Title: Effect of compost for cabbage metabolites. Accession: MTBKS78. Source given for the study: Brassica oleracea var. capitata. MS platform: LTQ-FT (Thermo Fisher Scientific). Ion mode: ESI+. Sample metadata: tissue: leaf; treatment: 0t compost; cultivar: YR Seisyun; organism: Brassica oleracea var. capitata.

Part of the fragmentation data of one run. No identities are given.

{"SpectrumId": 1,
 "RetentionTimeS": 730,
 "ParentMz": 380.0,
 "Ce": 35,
 "mz": [249.2, 312.0],
 "intensity": [3, 100]}

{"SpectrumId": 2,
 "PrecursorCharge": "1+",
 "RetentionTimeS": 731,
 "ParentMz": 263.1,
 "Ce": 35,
 "mz": [86.3, 132.1],
 "intensity": [8, 100]}

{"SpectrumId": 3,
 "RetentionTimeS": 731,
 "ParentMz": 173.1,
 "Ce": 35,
 "mz": [59.3, 109.0, 117.1, 127.2, 130.1, 131.2, 132.0, 137.2, 143.1, 145.1, 155.2, 156.1, 163.6, 164.6],
 "intensity": [2, 6, 2, 4, 4, 4, 10, 1, 4, 8, 24, 100, 2, 1]}

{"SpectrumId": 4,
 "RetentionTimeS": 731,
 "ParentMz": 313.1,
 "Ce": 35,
 "mz": [165.2, 182.1],
 "intensity": [2, 100]}

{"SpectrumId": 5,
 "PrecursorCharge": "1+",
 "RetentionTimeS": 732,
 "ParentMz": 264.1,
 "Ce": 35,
 "mz": [86.1, 87.1, 132.1, 133.2, 200.1, 218.2, 219.9, 222.9, 246.0, 247.1, 247.9, 249.0],
 "intensity": [10, 6, 100, 93, 2, 2, 1, 1, 4, 1, 1, 2]}

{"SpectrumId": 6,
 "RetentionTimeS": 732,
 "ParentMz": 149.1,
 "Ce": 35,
 "mz": [71.1, 93.2, 99.2, 103.2, 105.1, 107.1, 121.1, 131.4, 132.1, 133.1],
 "intensity": [1, 2, 2, 2, 1, 3, 5, 10, 100, 31]}

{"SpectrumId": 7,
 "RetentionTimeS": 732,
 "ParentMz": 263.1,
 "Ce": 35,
 "mz": [86.2, 132.1],
 "intensity": [7, 100]}

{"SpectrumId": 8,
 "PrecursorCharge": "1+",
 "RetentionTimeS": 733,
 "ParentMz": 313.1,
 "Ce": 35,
 "mz": [165.1, 182.1],
 "intensity": [3, 100]}

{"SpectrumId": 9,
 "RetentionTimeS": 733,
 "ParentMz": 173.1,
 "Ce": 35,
 "mz": [95.2, 109.2, 117.2, 127.3, 129.0, 130.3, 131.2, 132.2, 138.1, 145.1, 155.1, 156.1],
 "intensity": [1, 6, 2, 3, 2, 4, 3, 8, 1, 7, 18, 100]}

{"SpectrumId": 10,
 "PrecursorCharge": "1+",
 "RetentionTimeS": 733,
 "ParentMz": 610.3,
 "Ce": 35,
 "mz": [174.2, 195.2, 236.2, 365.2, 366.3, 368.2, 369.3, 397.2, 398.3, 436.1, 448.2, 449.3, 577.3, 578.4],
 "intensity": [3, 14, 6, 12, 5, 10, 3, 95, 32, 14, 100, 30, 21, 11]}

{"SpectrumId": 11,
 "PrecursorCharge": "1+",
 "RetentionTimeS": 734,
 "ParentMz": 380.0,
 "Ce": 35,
 "mz": [249.1, 311.9],
 "intensity": [1, 100]}

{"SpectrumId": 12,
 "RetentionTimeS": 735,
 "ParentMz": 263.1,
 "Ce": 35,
 "mz": [86.3, 132.1],
 "intensity": [7, 100]}

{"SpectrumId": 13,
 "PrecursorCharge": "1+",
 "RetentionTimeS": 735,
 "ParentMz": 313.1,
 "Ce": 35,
 "mz": [165.1, 182.1],
 "intensity": [3, 100]}

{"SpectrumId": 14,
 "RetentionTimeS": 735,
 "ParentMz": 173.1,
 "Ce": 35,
 "mz": [59.2, 109.2, 117.2, 127.1, 129.1, 130.2, 131.2, 132.0, 141.3, 144.4, 145.1, 155.3, 156.2, 163.6],
 "intensity": [2, 6, 2, 3, 1, 2, 3, 6, 2, 1, 7, 20, 100, 3]}

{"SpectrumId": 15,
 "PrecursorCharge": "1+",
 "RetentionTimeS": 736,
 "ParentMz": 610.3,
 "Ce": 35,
 "mz": [195.1, 236.2, 365.2, 366.3, 368.2, 397.3, 398.4, 436.1, 437.2, 448.2, 449.2, 577.2, 578.3, 592.2],
 "intensity": [15, 7, 10, 5, 9, 100, 37, 15, 4, 97, 37, 18, 10, 4]}

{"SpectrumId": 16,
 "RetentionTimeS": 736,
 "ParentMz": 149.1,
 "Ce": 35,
 "mz": [132.1, 133.1],
 "intensity": [100, 2]}

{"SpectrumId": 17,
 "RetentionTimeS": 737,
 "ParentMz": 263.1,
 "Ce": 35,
 "mz": [86.1, 132.1],
 "intensity": [7, 100]}

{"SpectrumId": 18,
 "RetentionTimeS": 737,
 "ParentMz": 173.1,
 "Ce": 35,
 "mz": [59.2, 77.1, 109.1, 110.1, 117.1, 127.2, 129.3, 130.1, 131.1, 132.1, 145.1, 155.1, 156.2, 163.8],
 "intensity": [1, 2, 7, 1, 2, 2, 1, 2, 3, 9, 7, 13, 100, 8]}

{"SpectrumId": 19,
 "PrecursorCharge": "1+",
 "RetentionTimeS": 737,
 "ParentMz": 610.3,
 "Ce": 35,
 "mz": [195.2, 236.2, 365.3, 366.3, 368.2, 397.3, 398.3, 436.2, 437.3, 448.2, 449.2, 577.3, 578.3, 592.3],
 "intensity": [16, 7, 12, 4, 12, 100, 31, 14, 4, 100, 29, 24, 11, 4]}

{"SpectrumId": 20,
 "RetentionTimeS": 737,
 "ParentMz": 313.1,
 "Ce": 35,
 "mz": [165.2, 182.2, 196.1, 213.1, 247.1, 249.1, 271.0, 285.1, 295.1],
 "intensity": [3, 100, 1, 2, 1, 1, 1, 3, 1]}

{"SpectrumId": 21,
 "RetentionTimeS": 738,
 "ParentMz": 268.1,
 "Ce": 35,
 "mz": [136.1],
 "intensity": [100]}

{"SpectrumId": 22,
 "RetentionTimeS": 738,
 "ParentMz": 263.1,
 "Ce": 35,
 "mz": [86.2, 132.2],
 "intensity": [7, 100]}

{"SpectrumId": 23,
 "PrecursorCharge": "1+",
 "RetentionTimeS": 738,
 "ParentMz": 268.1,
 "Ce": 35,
 "mz": [136.1],
 "intensity": [100]}

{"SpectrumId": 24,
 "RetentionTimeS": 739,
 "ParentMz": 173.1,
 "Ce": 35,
 "mz": [59.3, 109.0, 115.0, 117.0, 127.2, 128.9, 130.2, 131.3, 132.2, 141.3, 145.2, 155.2, 156.1, 163.8],
 "intensity": [1, 4, 1, 2, 2, 2, 2, 5, 11, 1, 4, 20, 100, 6]}

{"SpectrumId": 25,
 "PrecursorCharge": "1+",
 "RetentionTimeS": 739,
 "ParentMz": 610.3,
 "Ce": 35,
 "mz": [195.1, 224.2, 236.3, 365.3, 366.2, 368.2, 397.3, 398.3, 436.1, 437.1, 448.2, 449.2, 577.3, 578.3],
 "intensity": [16, 4, 9, 11, 5, 13, 97, 33, 15, 4, 100, 31, 20, 12]}

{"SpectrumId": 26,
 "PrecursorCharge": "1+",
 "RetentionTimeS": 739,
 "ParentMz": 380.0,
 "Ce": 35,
 "mz": [311.9],
 "intensity": [100]}

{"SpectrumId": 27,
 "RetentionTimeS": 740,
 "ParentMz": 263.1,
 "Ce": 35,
 "mz": [86.2, 132.1, 245.1],
 "intensity": [7, 100, 1]}

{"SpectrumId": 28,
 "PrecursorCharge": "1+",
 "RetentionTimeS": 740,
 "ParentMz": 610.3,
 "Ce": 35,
 "mz": [195.1, 236.3, 365.2, 366.2, 368.2, 397.2, 398.2, 436.2, 437.2, 448.2, 449.3, 577.3, 578.3, 592.2],
 "intensity": [14, 6, 13, 4, 11, 97, 27, 14, 3, 100, 24, 21, 11, 3]}

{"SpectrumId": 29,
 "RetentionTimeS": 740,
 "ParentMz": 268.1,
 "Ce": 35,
 "mz": [136.1],
 "intensity": [100]}

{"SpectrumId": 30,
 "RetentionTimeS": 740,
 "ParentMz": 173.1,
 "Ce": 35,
 "mz": [59.1, 109.2, 117.2, 127.2, 130.3, 131.2, 132.1, 138.2, 141.1, 145.2, 149.8, 155.2, 156.1, 163.8],
 "intensity": [1, 5, 2, 2, 3, 6, 19, 1, 2, 4, 1, 18, 100, 4]}

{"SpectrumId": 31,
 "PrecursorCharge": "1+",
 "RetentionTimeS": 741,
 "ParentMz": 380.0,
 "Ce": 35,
 "mz": [251.2, 311.9],
 "intensity": [1, 100]}

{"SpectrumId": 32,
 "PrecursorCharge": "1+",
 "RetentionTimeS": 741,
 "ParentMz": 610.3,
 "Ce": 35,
 "mz": [195.1, 236.2, 365.3, 366.2, 368.3, 397.2, 398.3, 434.2, 436.2, 448.3, 449.2, 577.2, 578.3, 592.3],
 "intensity": [17, 9, 10, 7, 9, 96, 40, 4, 12, 100, 38, 23, 13, 4]}

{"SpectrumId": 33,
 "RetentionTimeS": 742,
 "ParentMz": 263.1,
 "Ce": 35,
 "mz": [86.3, 132.1, 217.0, 245.1],
 "intensity": [6, 100, 4, 3]}

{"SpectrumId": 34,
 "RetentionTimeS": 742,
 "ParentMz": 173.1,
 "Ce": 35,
 "mz": [59.2, 117.3, 127.1, 130.3, 131.5, 132.2, 138.1, 142.7, 145.2, 152.1, 155.3, 156.2, 163.6, 164.5],
 "intensity": [2, 2, 3, 3, 8, 20, 1, 1, 7, 3, 23, 100, 3, 1]}

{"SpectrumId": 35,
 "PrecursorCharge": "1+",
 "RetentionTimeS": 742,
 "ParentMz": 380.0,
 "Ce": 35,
 "mz": [251.1, 312.0],
 "intensity": [2, 100]}

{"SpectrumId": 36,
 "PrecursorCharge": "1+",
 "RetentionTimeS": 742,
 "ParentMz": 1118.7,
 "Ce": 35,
 "mz": [979.1, 1072.5, 1090.1],
 "intensity": [67, 100, 95]}

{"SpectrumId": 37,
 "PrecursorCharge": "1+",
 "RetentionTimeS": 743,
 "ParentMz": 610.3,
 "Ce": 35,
 "mz": [195.1, 236.2, 365.2, 366.2, 368.2, 397.2, 398.3, 434.2, 436.2, 448.2, 449.2, 577.2, 578.2, 592.3],
 "intensity": [14, 8, 13, 5, 12, 95, 28, 4, 13, 100, 27, 23, 10, 3]}

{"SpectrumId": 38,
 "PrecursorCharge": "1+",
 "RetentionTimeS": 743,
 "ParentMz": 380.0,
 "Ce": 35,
 "mz": [251.2, 311.9],
 "intensity": [2, 100]}

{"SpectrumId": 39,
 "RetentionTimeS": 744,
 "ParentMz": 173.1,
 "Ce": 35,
 "mz": [59.1, 115.1, 117.0, 127.1, 130.2, 131.3, 132.2, 138.3, 145.2, 150.1, 155.1, 156.2, 163.8],
 "intensity": [1, 1, 3, 3, 3, 5, 23, 1, 4, 2, 12, 100, 3]}

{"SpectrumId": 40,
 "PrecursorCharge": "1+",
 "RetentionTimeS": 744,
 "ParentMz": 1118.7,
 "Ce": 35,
 "mz": [763.9, 835.4, 987.4, 989.7, 1020.0, 1060.4],
 "intensity": [100, 38, 36, 25, 34, 29]}

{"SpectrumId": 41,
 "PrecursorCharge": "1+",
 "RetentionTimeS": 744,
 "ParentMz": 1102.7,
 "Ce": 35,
 "mz": [339.2, 485.3, 486.3, 607.3, 647.3, 648.3, 665.3, 666.3, 892.3, 989.5, 1043.4, 1044.4, 1083.6, 1084.7],
 "intensity": [8, 21, 15, 9, 24, 13, 100, 42, 8, 6, 10, 11, 17, 26]}

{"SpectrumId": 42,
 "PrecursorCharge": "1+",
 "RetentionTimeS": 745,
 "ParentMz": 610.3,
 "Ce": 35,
 "mz": [195.1, 236.2, 365.2, 366.2, 368.2, 397.2, 398.3, 434.2, 436.1, 437.3, 448.2, 449.3, 577.2, 578.3],
 "intensity": [15, 7, 12, 5, 11, 96, 28, 4, 16, 4, 100, 27, 21, 11]}

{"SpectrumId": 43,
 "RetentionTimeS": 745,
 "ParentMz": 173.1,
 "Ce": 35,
 "mz": [110.2, 117.2, 127.1, 129.1, 130.2, 131.1, 132.1, 138.1, 145.2, 149.9, 152.2, 155.2, 156.1, 163.6],
 "intensity": [1, 3, 4, 1, 3, 5, 28, 2, 6, 1, 3, 25, 100, 3]}

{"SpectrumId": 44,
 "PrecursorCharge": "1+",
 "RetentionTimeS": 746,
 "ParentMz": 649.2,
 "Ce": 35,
 "mz": [235.2, 255.2, 285.2, 388.8, 389.7, 437.2, 487.2, 500.3, 502.0, 516.5, 517.8, 520.2, 538.4, 631.2],
 "intensity": [17, 18, 30, 22, 17, 38, 23, 19, 15, 17, 29, 59, 77, 100]}

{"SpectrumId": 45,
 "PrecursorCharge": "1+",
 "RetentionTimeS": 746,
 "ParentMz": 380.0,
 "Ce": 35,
 "mz": [249.1, 311.9],
 "intensity": [1, 100]}

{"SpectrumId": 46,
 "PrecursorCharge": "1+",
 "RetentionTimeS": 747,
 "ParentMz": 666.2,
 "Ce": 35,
 "mz": [210.2, 327.1, 339.0, 364.8, 457.2, 459.0, 486.2, 487.3, 505.4, 516.3, 558.4, 647.9, 648.6, 649.4],
 "intensity": [19, 8, 10, 12, 15, 17, 13, 7, 11, 8, 19, 9, 100, 11]}

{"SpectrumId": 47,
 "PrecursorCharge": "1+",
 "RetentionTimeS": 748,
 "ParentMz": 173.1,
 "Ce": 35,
 "mz": [95.3, 99.0, 110.2, 117.2, 126.6, 127.2, 129.3, 130.2, 131.2, 132.0, 145.2, 149.8, 155.1, 156.1],
 "intensity": [1, 2, 1, 2, 2, 3, 3, 4, 6, 34, 6, 5, 21, 100]}

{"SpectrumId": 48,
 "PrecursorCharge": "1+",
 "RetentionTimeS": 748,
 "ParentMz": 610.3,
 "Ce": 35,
 "mz": [195.1, 236.2, 365.2, 366.3, 368.2, 397.3, 398.3, 436.1, 437.1, 448.2, 449.2, 577.3, 578.3, 592.2],
 "intensity": [14, 7, 13, 6, 9, 95, 22, 13, 4, 100, 30, 22, 10, 4]}

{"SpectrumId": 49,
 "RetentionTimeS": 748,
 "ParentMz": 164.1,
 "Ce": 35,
 "mz": [116.1, 147.1],
 "intensity": [2, 100]}

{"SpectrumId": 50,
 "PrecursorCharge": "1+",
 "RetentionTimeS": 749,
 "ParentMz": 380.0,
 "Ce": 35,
 "mz": [249.1, 312.0],
 "intensity": [2, 100]}

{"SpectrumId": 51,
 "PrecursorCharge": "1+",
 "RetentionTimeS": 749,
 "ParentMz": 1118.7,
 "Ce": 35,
 "mz": [647.9, 910.5, 938.0],
 "intensity": [44, 72, 100]}

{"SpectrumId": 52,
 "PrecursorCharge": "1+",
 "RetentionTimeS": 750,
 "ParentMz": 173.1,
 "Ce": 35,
 "mz": [95.2, 102.2, 114.9, 117.1, 127.0, 130.1, 131.2, 132.1, 145.1, 152.2, 155.2, 156.2, 161.3, 164.2],
 "intensity": [3, 2, 2, 2, 4, 8, 7, 41, 7, 2, 27, 100, 2, 2]}

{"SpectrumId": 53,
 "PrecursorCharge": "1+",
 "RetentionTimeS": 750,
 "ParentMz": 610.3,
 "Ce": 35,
 "mz": [195.1, 236.2, 365.3, 366.3, 368.2, 397.3, 398.2, 434.3, 436.2, 448.2, 449.2, 577.3, 578.4, 592.3],
 "intensity": [16, 8, 12, 4, 12, 100, 25, 3, 14, 98, 23, 23, 11, 4]}

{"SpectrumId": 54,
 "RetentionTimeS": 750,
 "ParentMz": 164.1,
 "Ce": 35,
 "mz": [116.2, 147.1],
 "intensity": [2, 100]}

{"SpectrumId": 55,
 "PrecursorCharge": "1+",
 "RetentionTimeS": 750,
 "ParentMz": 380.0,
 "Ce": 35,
 "mz": [249.1, 310.2, 312.0],
 "intensity": [3, 1, 100]}

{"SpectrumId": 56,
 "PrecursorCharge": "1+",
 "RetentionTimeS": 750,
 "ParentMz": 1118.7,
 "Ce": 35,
 "mz": [667.6],
 "intensity": [100]}

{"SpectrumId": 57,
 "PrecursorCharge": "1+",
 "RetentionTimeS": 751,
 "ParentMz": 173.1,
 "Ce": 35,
 "mz": [59.2, 117.2, 127.0, 130.1, 131.1, 132.1, 137.9, 143.2, 145.2, 149.9, 152.2, 155.2, 156.1, 164.2],
 "intensity": [2, 2, 3, 6, 5, 38, 1, 1, 7, 2, 2, 17, 100, 2]}

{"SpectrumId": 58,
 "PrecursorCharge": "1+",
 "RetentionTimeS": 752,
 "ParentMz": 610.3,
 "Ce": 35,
 "mz": [195.1, 236.2, 365.3, 366.2, 368.2, 397.2, 398.3, 436.1, 437.2, 448.3, 449.2, 577.3, 578.3, 592.3],
 "intensity": [15, 6, 10, 5, 12, 91, 28, 14, 5, 100, 28, 21, 11, 4]}

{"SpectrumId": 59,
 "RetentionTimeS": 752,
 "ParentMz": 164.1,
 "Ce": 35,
 "mz": [116.2, 147.1],
 "intensity": [2, 100]}

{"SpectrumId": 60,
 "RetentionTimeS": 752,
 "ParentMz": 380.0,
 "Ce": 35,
 "mz": [249.2, 311.9],
 "intensity": [2, 100]}

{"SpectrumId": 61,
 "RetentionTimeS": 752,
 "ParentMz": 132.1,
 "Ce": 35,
 "mz": [61.0, 86.1],
 "intensity": [1, 100]}

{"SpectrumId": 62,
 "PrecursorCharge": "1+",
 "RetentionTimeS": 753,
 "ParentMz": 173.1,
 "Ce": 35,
 "mz": [59.1, 77.2, 115.2, 117.1, 127.1, 130.1, 132.0, 138.2, 143.0, 145.2, 149.9, 152.4, 155.2, 156.2],
 "intensity": [2, 1, 1, 3, 3, 3, 54, 1, 1, 3, 2, 2, 18, 100]}

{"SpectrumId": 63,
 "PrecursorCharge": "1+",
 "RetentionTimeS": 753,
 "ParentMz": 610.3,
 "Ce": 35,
 "mz": [195.0, 236.1, 365.2, 366.2, 368.1, 397.2, 398.2, 434.3, 436.1, 448.2, 449.2, 577.3, 578.3, 592.3],
 "intensity": [14, 7, 13, 4, 10, 99, 27, 3, 14, 100, 24, 21, 9, 3]}

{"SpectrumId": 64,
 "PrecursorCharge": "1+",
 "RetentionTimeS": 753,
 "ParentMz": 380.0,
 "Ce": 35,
 "mz": [249.1, 311.9],
 "intensity": [2, 100]}

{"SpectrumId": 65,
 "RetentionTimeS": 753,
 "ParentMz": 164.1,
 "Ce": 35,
 "mz": [116.1, 147.0],
 "intensity": [2, 100]}

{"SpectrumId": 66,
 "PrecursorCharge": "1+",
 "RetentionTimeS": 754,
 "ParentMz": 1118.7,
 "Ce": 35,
 "mz": [668.2, 722.8, 890.7, 1008.1],
 "intensity": [32, 53, 37, 100]}

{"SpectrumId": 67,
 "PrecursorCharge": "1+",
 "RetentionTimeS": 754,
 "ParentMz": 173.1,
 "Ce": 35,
 "mz": [59.2, 117.2, 127.1, 129.4, 130.1, 131.0, 132.0, 145.2, 150.0, 152.3, 155.2, 156.1, 164.0],
 "intensity": [2, 3, 4, 1, 2, 3, 44, 4, 1, 1, 18, 100, 1]}

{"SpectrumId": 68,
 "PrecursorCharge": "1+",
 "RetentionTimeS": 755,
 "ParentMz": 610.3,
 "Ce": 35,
 "mz": [195.1, 236.2, 365.2, 366.2, 368.2, 397.3, 398.3, 436.2, 437.3, 448.2, 449.3, 577.2, 578.3, 592.2],
 "intensity": [15, 7, 12, 5, 9, 100, 26, 13, 3, 95, 23, 22, 9, 4]}

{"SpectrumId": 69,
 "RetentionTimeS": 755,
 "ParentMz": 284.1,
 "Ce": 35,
 "mz": [152.1],
 "intensity": [100]}

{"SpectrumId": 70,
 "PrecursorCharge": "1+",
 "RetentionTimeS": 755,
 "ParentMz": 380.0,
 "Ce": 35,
 "mz": [249.1, 311.9],
 "intensity": [2, 100]}

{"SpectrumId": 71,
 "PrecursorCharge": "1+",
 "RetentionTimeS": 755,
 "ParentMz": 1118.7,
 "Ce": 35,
 "mz": [1054.5, 1098.5],
 "intensity": [100, 93]}

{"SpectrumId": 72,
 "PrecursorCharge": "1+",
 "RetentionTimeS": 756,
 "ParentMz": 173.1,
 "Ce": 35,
 "mz": [59.2, 99.5, 117.2, 127.0, 130.1, 131.2, 132.0, 143.0, 145.0, 150.0, 152.2, 155.2, 156.1, 164.1],
 "intensity": [2, 1, 2, 2, 1, 6, 44, 1, 5, 2, 1, 20, 100, 2]}

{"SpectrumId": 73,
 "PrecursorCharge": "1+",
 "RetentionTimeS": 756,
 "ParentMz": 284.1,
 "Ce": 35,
 "mz": [152.1],
 "intensity": [100]}

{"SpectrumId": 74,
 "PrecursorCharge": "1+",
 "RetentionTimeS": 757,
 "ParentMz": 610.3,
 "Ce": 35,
 "mz": [174.2, 195.1, 236.1, 365.2, 366.3, 368.2, 397.2, 398.3, 436.3, 448.2, 449.3, 577.3, 578.3, 591.3],
 "intensity": [3, 17, 7, 11, 4, 11, 96, 25, 12, 100, 24, 24, 8, 3]}

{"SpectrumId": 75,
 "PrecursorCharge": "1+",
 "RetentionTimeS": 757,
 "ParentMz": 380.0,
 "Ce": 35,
 "mz": [312.0],
 "intensity": [100]}

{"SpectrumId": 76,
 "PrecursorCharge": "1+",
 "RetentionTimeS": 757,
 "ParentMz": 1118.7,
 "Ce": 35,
 "mz": [666.6, 834.9, 971.4, 1060.0],
 "intensity": [23, 70, 48, 100]}

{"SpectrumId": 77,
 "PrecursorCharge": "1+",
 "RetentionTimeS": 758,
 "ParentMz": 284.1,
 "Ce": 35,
 "mz": [152.1],
 "intensity": [100]}

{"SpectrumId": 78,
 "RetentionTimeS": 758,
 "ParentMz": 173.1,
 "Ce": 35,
 "mz": [59.2, 115.0, 117.2, 127.1, 129.5, 130.2, 131.4, 132.1, 145.1, 150.0, 152.4, 155.2, 156.2, 164.3],
 "intensity": [2, 1, 2, 4, 1, 3, 9, 46, 5, 2, 3, 17, 100, 2]}

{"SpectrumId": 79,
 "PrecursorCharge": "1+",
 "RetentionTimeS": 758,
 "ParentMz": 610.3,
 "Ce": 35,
 "mz": [195.1, 236.2, 365.2, 366.2, 368.1, 397.3, 398.4, 436.1, 437.2, 448.2, 449.3, 577.3, 578.3, 592.3],
 "intensity": [17, 9, 12, 5, 11, 100, 26, 14, 3, 94, 26, 22, 10, 3]}

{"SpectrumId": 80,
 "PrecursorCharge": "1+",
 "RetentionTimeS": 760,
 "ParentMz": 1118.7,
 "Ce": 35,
 "mz": [908.6, 910.1, 1060.5],
 "intensity": [100, 46, 59]}

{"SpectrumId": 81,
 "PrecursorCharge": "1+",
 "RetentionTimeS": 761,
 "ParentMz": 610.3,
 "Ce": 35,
 "mz": [195.1, 236.2, 365.2, 366.3, 368.2, 397.3, 398.3, 434.2, 436.2, 448.2, 449.2, 577.3, 578.3, 591.3],
 "intensity": [16, 7, 10, 3, 9, 97, 25, 3, 13, 100, 25, 23, 10, 3]}

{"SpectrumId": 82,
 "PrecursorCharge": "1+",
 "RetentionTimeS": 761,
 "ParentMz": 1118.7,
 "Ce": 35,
 "mz": [1086.8],
 "intensity": [100]}

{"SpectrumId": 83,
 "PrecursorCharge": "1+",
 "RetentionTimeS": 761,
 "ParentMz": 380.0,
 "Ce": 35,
 "mz": [312.0],
 "intensity": [100]}

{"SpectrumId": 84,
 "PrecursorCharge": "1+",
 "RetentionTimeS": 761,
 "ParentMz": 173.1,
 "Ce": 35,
 "mz": [59.2, 117.2, 127.0, 130.2, 131.1, 132.1, 138.1, 145.0, 149.9, 155.3, 156.1, 164.1],
 "intensity": [2, 2, 3, 3, 4, 34, 3, 3, 2, 25, 100, 1]}

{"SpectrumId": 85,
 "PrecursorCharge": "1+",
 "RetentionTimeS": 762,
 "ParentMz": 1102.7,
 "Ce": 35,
 "mz": [339.3, 485.3, 486.2, 607.2, 647.2, 648.3, 665.3, 666.3, 892.5, 971.5, 1043.5, 1044.5, 1083.8, 1084.7],
 "intensity": [9, 27, 18, 13, 28, 19, 100, 73, 12, 9, 10, 18, 19, 40]}

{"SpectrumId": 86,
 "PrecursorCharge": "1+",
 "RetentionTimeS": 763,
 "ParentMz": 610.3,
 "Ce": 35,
 "mz": [195.1, 236.2, 365.2, 366.3, 368.2, 369.3, 397.2, 398.2, 436.1, 437.2, 448.2, 449.2, 577.3, 578.3],
 "intensity": [16, 7, 11, 4, 12, 4, 96, 33, 15, 5, 100, 32, 20, 14]}

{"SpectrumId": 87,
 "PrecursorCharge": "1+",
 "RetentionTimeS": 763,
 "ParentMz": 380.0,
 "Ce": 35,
 "mz": [311.9],
 "intensity": [100]}

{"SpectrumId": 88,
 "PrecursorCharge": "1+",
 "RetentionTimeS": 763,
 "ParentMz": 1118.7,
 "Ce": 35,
 "mz": [588.3],
 "intensity": [100]}

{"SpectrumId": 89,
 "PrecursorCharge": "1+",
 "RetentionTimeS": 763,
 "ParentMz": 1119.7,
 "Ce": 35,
 "mz": [486.4, 550.3, 684.1, 880.9, 1022.1, 1029.1, 1061.3],
 "intensity": [10, 11, 66, 41, 100, 50, 33]}

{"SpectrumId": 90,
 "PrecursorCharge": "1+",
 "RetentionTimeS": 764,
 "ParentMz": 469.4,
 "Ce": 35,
 "mz": [306.5, 327.2, 353.2, 373.1, 379.1, 394.5, 399.5, 412.2, 416.2, 428.2, 430.8, 451.1, 452.3, 459.8],
 "intensity": [25, 27, 27, 30, 34, 52, 33, 22, 19, 18, 86, 60, 52, 100]}

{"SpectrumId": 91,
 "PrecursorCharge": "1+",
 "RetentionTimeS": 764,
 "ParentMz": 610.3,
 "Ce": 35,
 "mz": [174.2, 195.1, 236.2, 365.2, 366.2, 368.2, 397.2, 398.3, 436.2, 448.2, 449.2, 577.3, 578.3, 592.3],
 "intensity": [3, 16, 8, 13, 5, 13, 100, 25, 13, 98, 24, 25, 8, 3]}
